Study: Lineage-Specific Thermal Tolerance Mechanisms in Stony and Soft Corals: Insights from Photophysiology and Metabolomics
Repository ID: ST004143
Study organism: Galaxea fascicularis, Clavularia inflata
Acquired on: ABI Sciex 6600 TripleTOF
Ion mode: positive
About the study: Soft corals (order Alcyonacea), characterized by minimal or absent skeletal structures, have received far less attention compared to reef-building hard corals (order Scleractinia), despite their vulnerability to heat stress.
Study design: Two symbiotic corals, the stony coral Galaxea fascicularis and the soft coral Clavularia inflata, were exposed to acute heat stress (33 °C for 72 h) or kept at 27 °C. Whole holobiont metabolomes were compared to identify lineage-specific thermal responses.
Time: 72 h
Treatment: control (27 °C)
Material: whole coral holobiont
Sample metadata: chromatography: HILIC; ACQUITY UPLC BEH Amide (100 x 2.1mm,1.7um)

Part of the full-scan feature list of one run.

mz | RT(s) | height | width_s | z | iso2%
540.219 | 126 | 3.1e7 | 3 | 1 | -
415.171 | 126 | 2.7e7 | 3 | 1 | -
554.235 | 126 | 2.3e7 | 3 | 1 | -
429.187 | 126 | 2.1e7 | 3 | 1 | -
361.244 | 127 | 6.1e7 | 11 | 1 | -
383.145 | 127 | 1.8e7 | 3 | 1 | -
873.606 | 128 | 1.7e7 | 11 | - | -
828.611 | 129 | 2.4e7 | 16 | 1 | 15
705.586 | 131 | 1.9e7 | 12 | - | -
939.547 | 132 | 4.3e7 | 3 | 1 | 40
383.145 | 135 | 1.8e7 | 3 | - | -
522.379 | 137 | 2.1e7 | 4 | 1 | -
256.300 | 138 | 7.9e7 | 3 | 1 | -
878.568 | 138 | 5.6e7 | 3 | 1 | 20
872.602 | 139 | 3.2e8 | 3 | 1 | 17
228.268 | 140 | 6.7e7 | 3 | 1 | -
496.363 | 141 | 5.1e7 | 4 | 1 | -
810.638 | 141 | 2.2e7 | 5 | 1 | -
846.584 | 141 | 1.7e7 | 3 | 1 | 24
796.621 | 142 | 9.6e8 | 5 | 1 | 14
88.514 | 142 | 4.4e7 | 5 | - | -
794.605 | 142 | 4.3e7 | 6 | 1 | -
818.603 | 142 | 3.9e7 | 5 | 1 | 14
752.557 | 142 | 3.1e7 | 5 | 1 | -
782.605 | 143 | 2.3e8 | 5 | 1 | 15
820.571 | 143 | 5.2e7 | 3 | 1 | -
184.073 | 143 | 4.6e7 | 5 | 1 | -
768.589 | 143 | 1.6e8 | 5 | 1 | 13
88.956 | 143 | 5.4e7 | 3 | - | -
808.621 | 143 | 1.8e7 | 5 | 1 | -
800.603 | 144 | 1.2e9 | 4 | 1 | 17
89.068 | 144 | 2.9e7 | 3 | - | -
810.598 | 145 | 2.7e7 | 3 | 1 | -
772.572 | 145 | 2.0e7 | 3 | 1 | -
454.364 | 147 | 2.4e7 | 3 | 1 | -
427.353 | 147 | 1.7e7 | 3 | 1 | -
812.616 | 148 | 6.2e7 | 3 | 1 | -
760.644 | 148 | 2.2e7 | 6 | 1 | 13
732.613 | 149 | 5.4e7 | 5 | 1 | -
758.629 | 149 | 2.8e7 | 7 | 1 | -
842.588 | 149 | 2.2e7 | 4 | 1 | -
274.274 | 149 | 2.8e8 | 3 | 1 | -
776.582 | 149 | 2.2e7 | 4 | 1 | -
704.582 | 150 | 1.1e8 | 5 | 1 | -
730.598 | 150 | 5.4e7 | 7 | 1 | -
718.597 | 150 | 3.0e7 | 6 | 1 | -
692.582 | 151 | 8.0e7 | 5 | 1 | -
702.566 | 151 | 6.4e7 | 8 | 1 | -
716.582 | 151 | 5.0e7 | 6 | 1 | -
828.611 | 151 | 4.8e7 | 5 | 1 | 15
286.310 | 151 | 1.9e7 | 3 | - | -
752.584 | 151 | 1.8e7 | 4 | 1 | -
694.597 | 151 | 8.1e7 | 6 | 1 | -
706.597 | 151 | 4.6e7 | 7 | 1 | -
714.567 | 151 | 1.9e7 | 5 | 1 | -
700.550 | 151 | 1.9e7 | 8 | 1 | -
710.629 | 152 | 5.2e7 | 8 | 1 | 12
676.550 | 152 | 3.3e7 | 8 | 1 | -
690.566 | 152 | 2.9e7 | 6 | 1 | -
722.629 | 152 | 1.8e7 | 7 | 1 | -
680.582 | 153 | 1.4e8 | 6 | 1 | -
678.566 | 153 | 1.3e8 | 5 | 1 | -
696.613 | 153 | 1.1e8 | 5 | 1 | 12
664.552 | 153 | 7.1e7 | 5 | 1 | -
708.613 | 153 | 4.2e7 | 6 | 1 | -
728.581 | 153 | 2.1e7 | 8 | - | -
662.535 | 153 | 1.6e7 | 6 | 1 | -
666.567 | 153 | 1.7e8 | 6 | 1 | -
726.566 | 153 | 3.1e7 | 4 | 1 | -
648.520 | 153 | 2.2e7 | 5 | 1 | -
668.582 | 154 | 3.7e8 | 6 | 1 | 11
682.597 | 154 | 3.4e8 | 5 | 1 | 11
650.535 | 154 | 9.6e7 | 5 | 1 | -
116.107 | 154 | 2.6e7 | 3 | - | -
74.287 | 154 | 1.7e7 | 6 | - | -
654.566 | 155 | 6.1e8 | 4 | 1 | 10
184.064 | 155 | 1.7e8 | 5 | 1 | 4
688.551 | 155 | 3.8e7 | 6 | 1 | -
636.521 | 155 | 3.6e7 | 5 | 1 | -
104.107 | 155 | 3.2e7 | 5 | 1 | -
72.730 | 155 | 2.9e7 | 4 | - | -
640.551 | 156 | 4.1e8 | 5 | 1 | 10
196.064 | 156 | 2.3e8 | 6 | 1 | 5
652.551 | 156 | 2.0e8 | 6 | 1 | -
624.520 | 156 | 9.9e7 | 5 | 1 | -
165.051 | 156 | 2.9e7 | 13 | 1 | 16
698.535 | 156 | 2.6e7 | 4 | 1 | -
622.504 | 156 | 2.0e7 | 5 | 1 | -
71.173 | 156 | 1.9e7 | 4 | - | -
116.107 | 157 | 5.3e7 | 4 | 1 | -
674.535 | 157 | 4.3e7 | 3 | 1 | -
140.002 | 157 | 2.3e7 | 12 | - | -
127.087 | 157 | 1.7e7 | 7 | - | -
626.535 | 157 | 4.9e8 | 4 | 1 | 9
638.535 | 157 | 2.1e8 | 6 | 1 | -
776.639 | 157 | 2.2e7 | 7 | 1 | 18
282.191 | 158 | 1.3e9 | 3 | 1 | 2
612.520 | 158 | 1.1e8 | 7 | 1 | 9
287.146 | 158 | 3.3e7 | 3 | - | -
303.120 | 158 | 3.2e7 | 3 | 1 | -
296.207 | 158 | 2.5e7 | 3 | - | -
636.499 | 158 | 2.4e7 | 3 | 1 | -
979.539 | 159 | 2.0e7 | 5 | 1 | -
976.597 | 159 | 7.1e7 | 4 | 1 | 22
633.451 | 159 | 5.7e7 | 4 | 1 | -
974.583 | 159 | 5.1e7 | 3 | 1 | -
359.258 | 159 | 3.6e7 | 5 | 1 | -
748.608 | 159 | 3.2e7 | 5 | 1 | 27
331.227 | 159 | 3.2e7 | 5 | 1 | -
981.553 | 159 | 2.8e7 | 4 | 1 | 21
464.261 | 159 | 2.1e7 | 3 | - | -
635.467 | 160 | 8.5e7 | 4 | 1 | 12
333.242 | 160 | 8.3e7 | 5 | 1 | -
393.224 | 160 | 6.2e7 | 3 | 1 | -
598.504 | 160 | 3.1e7 | 5 | 1 | 10
722.593 | 160 | 2.1e7 | 7 | 1 | -
401.155 | 161 | 9.1e7 | 3 | 1 | 4
609.451 | 161 | 7.6e7 | 4 | 1 | -
950.582 | 161 | 6.4e7 | 4 | 1 | -
607.436 | 161 | 4.0e7 | 4 | 1 | -
948.567 | 161 | 3.8e7 | 3 | 1 | -
720.577 | 161 | 3.8e7 | 5 | 1 | -
694.562 | 161 | 3.0e7 | 6 | 1 | -
335.258 | 161 | 1.8e7 | 5 | 1 | -
953.524 | 161 | 1.7e7 | 4 | 1 | -
955.538 | 162 | 3.4e7 | 3 | 1 | -
611.466 | 162 | 2.8e7 | 5 | 1 | -
668.546 | 162 | 1.9e7 | 9 | 1 | -
710.592 | 162 | 1.8e7 | 7 | 1 | -
696.577 | 163 | 3.3e7 | 7 | - | -
609.198 | 163 | 1.7e7 | 4 | 1 | 22
682.561 | 164 | 1.8e7 | 9 | 1 | -
708.577 | 164 | 1.6e7 | 8 | 1 | -
456.405 | 165 | 2.5e7 | 4 | 1 | -
212.059 | 165 | 1.9e8 | 5 | 1 | 5
136.062 | 165 | 4.7e7 | 5 | 1 | -
440.277 | 165 | 2.2e7 | 3 | 1 | -
450.358 | 168 | 3.0e7 | 3 | 1 | -
428.374 | 170 | 5.4e7 | 3 | 1 | 4
137.046 | 171 | 1.6e8 | 2 | - | -
414.358 | 172 | 1.6e7 | 3 | 1 | -
137.046 | 173 | 9.5e8 | 4 | 1 | -
644.452 | 173 | 3.0e8 | 3 | 1 | 10
400.342 | 173 | 7.5e7 | 3 | 1 | 4
335.182 | 174 | 2.4e7 | 3 | - | -
348.287 | 174 | 1.7e7 | 3 | - | -
347.145 | 176 | 3.0e7 | 5 | 1 | 3
562.374 | 180 | 4.1e9 | 4 | 1 | 8
568.340 | 180 | 2.0e7 | 3 | 1 | -
578.368 | 181 | 2.5e7 | 3 | 1 | 8
239.186 | 182 | 1.7e7 | 3 | - | -
518.405 | 182 | 2.5e7 | 3 | 1 | 8
494.360 | 183 | 1.8e7 | 3 | 1 | -
333.129 | 184 | 5.9e7 | 4 | 1 | 3
466.329 | 186 | 1.6e8 | 3 | 1 | 5
490.374 | 186 | 2.4e8 | 3 | 1 | 5
665.267 | 186 | 6.3e7 | 3 | 1 | 8
679.282 | 186 | 5.8e7 | 3 | 1 | 9
540.219 | 186 | 2.9e7 | 7 | 1 | 5
554.235 | 186 | 2.0e7 | 5 | 1 | 6
415.171 | 186 | 1.6e7 | 9 | 1 | -
790.314 | 186 | 1.6e7 | 3 | 1 | 13
568.340 | 187 | 1.9e7 | 3 | 1 | -
594.364 | 188 | 2.0e7 | 7 | 1 | 8
524.408 | 191 | 1.7e7 | 3 | 1 | -
510.392 | 192 | 4.7e8 | 3 | 1 | 5
532.374 | 192 | 1.8e7 | 3 | 1 | -
522.392 | 193 | 2.4e7 | 3 | 1 | -
578.369 | 193 | 2.2e7 | 5 | 1 | 9
496.376 | 194 | 8.3e7 | 3 | 1 | 5
396.358 | 196 | 1.7e8 | 5 | 1 | 3
482.361 | 196 | 3.0e7 | 3 | 1 | 5
351.301 | 196 | 2.3e7 | 5 | 1 | 3
468.345 | 198 | 3.0e7 | 3 | 1 | 4
208.133 | 198 | 2.7e7 | 4 | 1 | -
239.187 | 200 | 5.6e7 | 3 | 1 | -
182.140 | 200 | 5.5e7 | 3 | 1 | -
394.343 | 200 | 2.4e7 | 5 | 1 | -
374.290 | 207 | 2.3e7 | 3 | 1 | -
124.024 | 209 | 1.9e7 | 7 | - | -
276.108 | 209 | 4.9e7 | 5 | 1 | 2
202.107 | 214 | 2.2e7 | 3 | 1 | -
124.039 | 214 | 1.8e7 | 4 | 1 | -
382.281 | 217 | 2.9e7 | 4 | 1 | 3
124.024 | 217 | 1.9e7 | 7 | - | -
566.382 | 218 | 2.3e7 | 3 | 1 | 7
443.384 | 219 | 1.1e8 | 3 | 1 | 5
174.112 | 220 | 5.0e7 | 7 | 1 | -
429.369 | 221 | 2.4e7 | 3 | 1 | -
138.055 | 222 | 1.8e8 | 4 | 1 | -
415.353 | 223 | 7.7e7 | 3 | 1 | 4
231.145 | 225 | 4.4e8 | 3 | 1 | 1
124.024 | 225 | 2.2e7 | 7 | - | -
321.276 | 227 | 1.5e8 | 5 | 1 | 1
180.150 | 227 | 5.6e7 | 5 | 1 | -
84.081 | 227 | 2.6e7 | 5 | 1 | -
160.133 | 229 | 1.6e8 | 4 | 1 | -
193.089 | 231 | 4.9e7 | 4 | 1 | 5
131.070 | 231 | 2.9e7 | 4 | 1 | -
174.112 | 232 | 1.8e9 | 4 | 1 | -
196.094 | 232 | 3.0e7 | 4 | 1 | -
347.217 | 232 | 2.8e7 | 3 | 1 | -
142.086 | 232 | 2.2e7 | 4 | 1 | -
382.379 | 233 | 1.0e8 | 9 | 1 | 4
124.024 | 235 | 2.3e7 | 10 | - | -
168.069 | 239 | 7.3e7 | 3 | 1 | 4
198.079 | 240 | 5.2e8 | 4 | 1 | 4
395.152 | 240 | 4.0e7 | 3 | 1 | -
614.206 | 240 | 3.6e7 | 3 | 1 | 16
417.134 | 240 | 3.6e7 | 3 | 1 | 8
220.061 | 240 | 3.4e7 | 4 | 1 | 5
217.129 | 241 | 1.1e8 | 3 | 1 | -
158.081 | 241 | 1.0e8 | 5 | 1 | -
246.170 | 241 | 3.2e7 | 7 | 1 | -
124.024 | 242 | 2.5e7 | 7 | - | -
327.214 | 243 | 1.9e7 | 3 | 1 | -
170.140 | 244 | 9.4e8 | 4 | 1 | -
143.129 | 244 | 3.3e8 | 4 | 1 | -
84.081 | 244 | 9.9e7 | 4 | 1 | -
114.103 | 244 | 1.7e7 | 4 | 1 | -
171.137 | 244 | 1.7e7 | 4 | 1 | -
174.112 | 250 | 4.2e8 | 4 | 1 | -
118.123 | 253 | 3.5e7 | 4 | 1 | -
124.024 | 256 | 3.2e7 | 25 | - | -
232.154 | 258 | 4.8e8 | 3 | 1 | 1
142.086 | 258 | 2.6e7 | 4 | 1 | -
160.097 | 258 | 9.6e8 | 5 | 1 | 1
254.161 | 258 | 2.4e7 | 3 | 1 | -
187.155 | 260 | 2.3e7 | 3 | 1 | -
158.118 | 263 | 2.2e9 | 5 | 1 | -
315.228 | 263 | 3.5e7 | 3 | 1 | -
180.099 | 263 | 3.3e7 | 5 | 1 | -
162.076 | 268 | 4.7e7 | 5 | 1 | -
132.102 | 270 | 9.4e7 | 4 | 1 | -
144.102 | 271 | 1.8e9 | 5 | 1 | -
287.196 | 271 | 2.4e8 | 3 | 1 | 2
166.084 | 271 | 8.2e7 | 4 | 1 | -
309.178 | 271 | 8.0e7 | 3 | 1 | -
275.196 | 271 | 1.7e7 | 3 | 1 | -
261.181 | 272 | 4.0e7 | 3 | 1 | -
124.024 | 272 | 3.4e7 | 4 | - | -
283.163 | 272 | 2.0e7 | 3 | 1 | -
118.086 | 272 | 3.0e8 | 4 | 1 | -
119.090 | 272 | 1.6e7 | 4 | 1 | -
130.086 | 274 | 2.1e7 | 3 | 1 | -
165.051 | 275 | 9.7e7 | 79 | 1 | 1
140.002 | 275 | 7.8e7 | 30 | - | -
124.024 | 275 | 3.9e7 | 15 | 1 | 17
142.035 | 276 | 4.2e7 | 68 | 1 | 16
181.028 | 276 | 3.9e7 | 73 | - | -
116.107 | 276 | 3.5e7 | 5 | 1 | -
98.975 | 276 | 1.6e7 | 10 | - | -
104.107 | 278 | 1.3e9 | 10 | 1 | -
218.139 | 278 | 3.3e7 | 3 | 1 | -
121.032 | 279 | 2.0e7 | 3 | 1 | 4
285.144 | 279 | 1.8e7 | 5 | 1 | -
665.267 | 281 | 3.6e7 | 3 | 1 | 8
679.282 | 281 | 3.0e7 | 3 | 1 | 8
540.219 | 281 | 2.3e7 | 3 | 1 | 6
138.055 | 284 | 4.5e7 | 3 | 1 | -
105.111 | 284 | 3.7e7 | 3 | - | -
162.076 | 287 | 9.3e7 | 6 | 1 | 1
105.110 | 288 | 2.3e7 | 4 | - | -
341.168 | 291 | 2.2e8 | 12 | 1 | -
243.170 | 292 | 2.5e7 | 3 | 1 | -
263.196 | 292 | 3.0e7 | 7 | 1 | -
242.087 | 292 | 1.6e7 | 7 | 1 | 17
160.097 | 294 | 7.9e9 | 11 | 1 | 1
319.186 | 294 | 1.3e9 | 5 | 1 | 2
88.076 | 294 | 6.0e7 | 7 | 1 | -
330.171 | 294 | 2.8e7 | 5 | 2 | -
161.094 | 294 | 2.5e7 | 11 | - | -
250.626 | 294 | 2.5e7 | 4 | 2 | -
338.160 | 294 | 2.3e7 | 5 | 2 | -
478.276 | 294 | 2.3e7 | 3 | 1 | -
258.615 | 294 | 2.2e7 | 4 | 2 | -
174.112 | 295 | 6.7e7 | 8 | 1 | -
332.229 | 298 | 5.3e7 | 5 | 1 | -
88.076 | 299 | 3.8e7 | 3 | - | -
229.155 | 299 | 2.6e7 | 4 | 1 | -
114.091 | 299 | 2.5e7 | 9 | 1 | -
173.140 | 300 | 2.1e8 | 5 | 1 | -
182.079 | 300 | 1.1e8 | 14 | - | -
157.097 | 300 | 5.6e7 | 4 | 1 | -
82.065 | 300 | 2.7e7 | 2 | 1 | -
146.081 | 301 | 7.1e8 | 9 | 1 | -
198.053 | 301 | 2.9e7 | 10 | 1 | 7
100.076 | 301 | 7.6e7 | 5 | 1 | -
82.065 | 301 | 3.0e7 | 2 | 1 | -
88.076 | 301 | 2.4e7 | 8 | - | -
241.155 | 302 | 1.1e8 | 4 | 1 | -
162.112 | 302 | 2.3e7 | 4 | 1 | -
204.123 | 303 | 5.0e8 | 3 | 1 | 1
144.102 | 303 | 1.8e7 | 12 | - | -
243.170 | 304 | 1.1e9 | 4 | 1 | 1
197.165 | 304 | 2.0e7 | 4 | 1 | -
100.076 | 305 | 6.0e7 | 4 | - | -
303.155 | 305 | 4.5e7 | 3 | 1 | -
176.128 | 306 | 6.8e7 | 4 | 1 | -
114.091 | 306 | 1.6e7 | 9 | - | -
160.107 | 307 | 1.8e8 | 4 | 1 | -
160.104 | 307 | 3.8e7 | 3 | - | -
289.176 | 308 | 3.4e7 | 3 | 1 | -
174.124 | 310 | 6.8e9 | 5 | 1 | -
175.121 | 310 | 6.7e7 | 5 | 1 | -
217.155 | 313 | 2.7e7 | 3 | 1 | -
174.113 | 313 | 1.7e8 | 3 | 1 | 1
162.076 | 315 | 5.5e8 | 7 | 1 | 1
143.081 | 315 | 2.5e7 | 4 | 1 | -
185.092 | 317 | 1.6e9 | 3 | 1 | 1
248.149 | 317 | 3.6e7 | 3 | 1 | -
125.071 | 317 | 1.9e7 | 3 | - | -
162.112 | 318 | 2.4e9 | 4 | 1 | 1
144.102 | 318 | 3.6e7 | 5 | 1 | -
184.058 | 319 | 1.7e7 | 11 | 1 | -
146.081 | 321 | 1.7e9 | 10 | 1 | 1
100.076 | 321 | 3.3e8 | 7 | 1 | -
82.065 | 321 | 1.1e8 | 5 | 1 | -
228.171 | 321 | 7.7e7 | 5 | 1 | -
128.071 | 321 | 7.4e7 | 10 | 1 | -
313.124 | 321 | 4.1e7 | 4 | 1 | 13
335.106 | 321 | 3.9e7 | 4 | 1 | 17
458.198 | 321 | 3.8e7 | 4 | 1 | 15
182.079 | 321 | 3.0e7 | 5 | 1 | -
201.160 | 321 | 2.9e7 | 5 | 1 | -
156.102 | 321 | 2.3e7 | 5 | 1 | -
277.089 | 321 | 2.5e8 | 5 | 1 | 2
293.063 | 321 | 2.8e7 | 5 | 1 | 7
236.149 | 325 | 1.9e8 | 4 | 1 | 1
200.103 | 325 | 6.1e7 | 5 | 1 | -
258.131 | 325 | 2.6e7 | 4 | 1 | -
146.117 | 329 | 4.7e7 | 2 | 1 | -
176.128 | 330 | 3.2e9 | 3 | 1 | -
275.160 | 330 | 3.4e7 | 4 | 1 | -
117.055 | 330 | 1.7e7 | 3 | - | -
228.171 | 331 | 2.6e8 | 4 | 1 | 1
160.108 | 331 | 4.0e7 | 4 | 1 | -
159.076 | 332 | 3.1e7 | 10 | 1 | -
187.108 | 334 | 7.0e7 | 6 | 1 | 2
200.103 | 334 | 2.6e7 | 5 | - | -
250.095 | 335 | 1.9e7 | 3 | 1 | 7
303.155 | 336 | 2.0e9 | 3 | 1 | 2
156.102 | 337 | 1.0e8 | 3 | 1 | -
192.123 | 339 | 3.0e8 | 4 | 1 | 1
203.139 | 339 | 4.6e7 | 4 | 1 | 6
198.053 | 339 | 2.0e7 | 11 | 1 | 8
155.082 | 341 | 6.5e7 | 3 | 1 | -
176.875 | 341 | 4.9e7 | 7 | 1 | 23
198.149 | 343 | 7.2e7 | 5 | 1 | -
204.134 | 343 | 2.9e7 | 17 | - | -
144.102 | 344 | 9.8e7 | 4 | 1 | -
121.089 | 344 | 1.6e7 | 4 | 1 | -
166.086 | 345 | 2.4e9 | 4 | 1 | -
158.118 | 345 | 8.9e7 | 4 | 1 | -
146.118 | 345 | 5.5e7 | 3 | 1 | -
100.076 | 346 | 1.6e7 | 3 | - | -
176.128 | 347 | 3.1e8 | 4 | 1 | 1
132.102 | 348 | 2.6e9 | 5 | 1 | -
162.112 | 350 | 3.5e9 | 5 | 1 | -
103.039 | 350 | 5.2e7 | 4 | 1 | -
174.112 | 350 | 3.4e7 | 5 | 1 | -
132.105 | 350 | 2.1e7 | 5 | - | -
102.091 | 350 | 2.0e7 | 4 | - | -
188.092 | 350 | 2.3e7 | 3 | - | -
152.071 | 351 | 2.6e8 | 4 | 1 | -
146.092 | 352 | 2.3e7 | 4 | - | -
245.113 | 353 | 7.7e9 | 5 | 1 | 1
186.100 | 353 | 4.6e7 | 5 | 1 | -
144.102 | 353 | 3.6e7 | 5 | - | -
283.069 | 353 | 3.3e7 | 4 | 1 | -
230.090 | 354 | 5.8e7 | 5 | 1 | -
347.145 | 356 | 1.6e8 | 4 | 1 | 3
160.097 | 358 | 2.7e8 | 17 | - | -
289.139 | 358 | 2.2e8 | 4 | 1 | 2
180.102 | 360 | 5.4e8 | 4 | 1 | -
162.076 | 360 | 1.1e8 | 10 | 1 | 1
146.081 | 360 | 7.5e7 | 10 | 1 | -
100.076 | 360 | 1.9e7 | 4 | 1 | -
161.100 | 362 | 2.1e7 | 14 | - | -
192.123 | 363 | 8.3e8 | 16 | 1 | 1
148.043 | 364 | 2.3e7 | 3 | 1 | -
202.107 | 366 | 3.6e9 | 3 | 1 | 1
224.089 | 366 | 3.2e7 | 3 | 1 | -
203.105 | 366 | 1.7e7 | 3 | - | -
236.149 | 366 | 2.5e8 | 3 | 1 | 1
274.910 | 370 | 8.7e7 | 8 | 1 | 2
234.918 | 370 | 6.7e7 | 8 | 1 | 2
340.882 | 370 | 5.6e7 | 8 | - | -
486.839 | 370 | 3.1e7 | 8 | 1 | 3
698.767 | 370 | 2.3e7 | 7 | - | -
241.154 | 370 | 1.7e7 | 5 | 1 | -
422.885 | 370 | 4.7e7 | 7 | 1 | -
446.846 | 370 | 4.4e7 | 7 | 1 | 2
658.775 | 370 | 3.9e7 | 7 | 1 | 4
552.811 | 370 | 3.6e7 | 7 | 1 | 3
764.739 | 370 | 3.2e7 | 7 | 1 | 5
954.685 | 370 | 1.7e7 | 7 | 1 | 8
128.954 | 371 | 4.4e8 | 7 | 1 | 1
268.998 | 371 | 1.9e8 | 4 | 1 | 2
104.992 | 371 | 1.5e8 | 6 | 1 | -
